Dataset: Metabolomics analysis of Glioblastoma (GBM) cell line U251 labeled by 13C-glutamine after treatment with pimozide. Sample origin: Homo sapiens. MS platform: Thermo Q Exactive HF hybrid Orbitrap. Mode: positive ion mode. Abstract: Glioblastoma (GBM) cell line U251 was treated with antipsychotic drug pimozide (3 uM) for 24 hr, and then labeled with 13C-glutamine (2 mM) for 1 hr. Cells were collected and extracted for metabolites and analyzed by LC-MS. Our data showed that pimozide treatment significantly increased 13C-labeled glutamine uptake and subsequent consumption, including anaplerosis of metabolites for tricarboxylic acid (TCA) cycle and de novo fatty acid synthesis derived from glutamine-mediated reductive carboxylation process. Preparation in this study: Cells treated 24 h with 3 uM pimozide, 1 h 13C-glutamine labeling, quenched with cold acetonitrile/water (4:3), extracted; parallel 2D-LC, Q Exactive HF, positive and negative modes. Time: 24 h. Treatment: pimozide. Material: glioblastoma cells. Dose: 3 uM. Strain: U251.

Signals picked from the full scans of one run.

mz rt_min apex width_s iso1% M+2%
171.101 14.10 5.0e5 25 - -
271.115 14.11 6.3e5 6 13 -
230.138 14.11 2.2e5 12 - -
153.091 14.11 4.2e5 25 10 -
123.080 14.11 1.2e6 12 - -
260.185 14.12 2.3e5 3 17 13
453.343 14.13 6.2e5 3 27 5
166.094 14.14 2.1e5 11 - -
121.101 14.14 4.5e5 11 10 -
184.105 14.15 1.8e5 11 - -
74.060 14.15 3.0e5 43 - -
95.085 14.15 4.2e5 12 - -
200.128 14.16 5.3e5 11 - -
232.154 14.20 3.2e5 6 - -
341.156 14.20 2.0e5 11 16 -
621.811 14.20 4.1e5 3 72 -
237.110 14.20 2.2e5 6 12 -
295.151 14.21 2.9e5 4 - -
213.146 14.24 3.9e5 4 - -
69.070 14.24 2.1e5 4 - -
608.385 14.28 3.0e5 3 30 -
288.180 14.28 2.0e5 4 - -
409.251 14.34 3.2e5 3 74 -
613.372 14.34 2.0e5 3 71 -
659.336 14.42 3.1e5 3 34 8
637.353 14.42 2.9e5 3 37 8
355.219 14.43 1.8e5 3 34 -
249.169 14.45 2.3e5 10 13 -
109.101 14.51 9.0e5 4 9 -
127.112 14.51 2.2e5 4 10 -
525.801 14.52 1.8e5 2 61 -
179.063 14.55 4.1e5 9 - -
335.222 14.55 2.2e5 3 34 -
652.410 14.55 2.0e5 2 34 -
167.106 14.55 4.7e5 8 - -
288.180 14.55 2.4e5 10 - -
202.144 14.58 4.1e5 8 12 -
185.117 14.58 2.2e5 8 - -
272.149 14.60 4.4e5 7 13 -
260.149 14.60 2.2e5 8 - -
173.080 14.61 4.5e5 4 11 -
239.089 14.62 1.1e6 4 11 -
280.151 14.62 3.3e5 5 13 -
258.169 14.62 2.7e5 5 18 -
268.211 14.62 2.6e5 5 - -
285.130 14.62 2.9e5 5 14 -
225.110 14.62 1.7e5 8 - -
273.167 14.63 6.4e5 6 - -
313.161 14.68 2.1e5 6 - -
211.133 14.68 7.2e5 9 14 -
246.169 14.68 7.2e5 9 13 -
377.232 14.68 4.1e5 3 37 -
229.143 14.68 3.2e5 9 10 -
251.126 14.68 2.2e5 9 15 -
542.348 14.71 2.6e5 3 54 -
249.144 14.71 2.5e5 8 - -
271.115 14.71 5.6e5 6 12 -
74.060 14.75 2.8e5 3 - -
74.060 14.77 2.8e5 5 - -
272.149 14.78 5.1e5 6 14 -
221.138 14.78 3.6e5 5 - -
238.165 14.78 2.8e5 5 - -
224.126 14.78 1.1e6 4 11 -
184.133 14.78 8.7e5 3 - -
202.144 14.79 5.9e5 3 11 -
357.235 14.79 6.6e5 3 35 -
166.086 14.80 2.2e5 10 - -
664.692 14.80 1.7e5 2 120 -
657.364 14.81 8.3e5 3 99 -
173.071 14.82 3.6e5 4 14 -
280.151 14.83 2.2e5 3 - -
258.169 14.83 2.0e5 4 - -
253.104 14.83 1.7e5 4 12 -
246.170 14.86 3.0e5 6 13 -
286.164 14.86 1.8e5 4 15 -
285.130 14.87 7.3e5 4 13 -
262.165 14.87 2.2e5 5 - -
245.138 14.87 1.8e5 4 - -
139.075 14.87 2.8e5 7 - -
199.096 14.89 2.2e5 7 10 -
218.138 14.90 3.1e5 7 12 -
399.245 14.90 5.4e5 3 42 -
592.311 14.91 1.3e6 3 30 9
597.267 14.91 7.0e5 3 27 10
223.094 14.94 4.7e5 5 - -
201.112 14.94 2.2e5 4 - -
280.151 14.96 2.0e5 3 15 -
258.169 14.96 1.7e5 4 15 -
329.156 14.98 5.3e5 9 16 -
324.201 14.98 2.1e5 4 - -
286.164 14.99 2.9e5 7 16 -
167.106 15.00 3.7e5 14 - -
125.096 15.00 1.9e5 13 - -
379.248 15.01 8.1e5 3 37 -
269.137 15.03 3.9e5 6 15 -
638.340 15.06 3.3e5 3 33 -
638.841 15.07 2.4e5 3 46 -
223.130 15.10 2.0e5 4 - -
421.259 15.11 5.0e5 3 41 -
227.127 15.14 2.4e5 6 - -
